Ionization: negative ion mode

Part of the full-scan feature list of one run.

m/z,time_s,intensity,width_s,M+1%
1161.487,359,1.1e2,5,-
602.265,359,8.2e1,6,-
1309.503,359,7.9e1,8,-
777.149,359,7.4e1,7,-
733.190,359,6.6e1,11,-
687.181,359,6.6e1,13,-
487.127,360,4.4e2,5,30
645.259,360,4.3e2,17,44
353.104,360,2.6e2,5,-
371.116,360,2.0e2,7,-
791.313,360,1.5e2,8,-
341.106,360,1.3e2,5,-
1003.351,360,7.8e1,5,52
631.243,361,4.5e2,9,41
691.264,361,2.2e2,5,46
807.310,361,1.0e2,13,-
648.272,362,1.2e2,9,-
1087.434,362,6.9e1,6,-
619.284,363,2.0e2,5,-
679.257,363,6.9e1,7,-
255.114,364,3.9e2,4,-
455.122,364,3.0e2,7,23
634.265,364,1.1e2,10,-
673.168,365,1.6e2,5,-
557.125,365,6.5e1,9,-
646.265,367,1.8e2,14,-
1203.471,367,8.7e1,8,-
602.271,367,7.2e1,16,-
1190.482,368,1.4e2,7,67
641.116,368,8.5e1,8,-
747.192,368,7.1e1,11,-
792.168,368,6.6e1,7,-
647.276,369,1.5e3,6,44
603.284,369,7.8e2,6,38
659.239,369,1.8e2,9,48
703.199,369,1.8e2,5,43
664.268,369,1.2e2,16,62
695.259,369,8.2e1,9,-
664.279,370,1.2e2,21,-
805.329,371,1.6e2,6,-
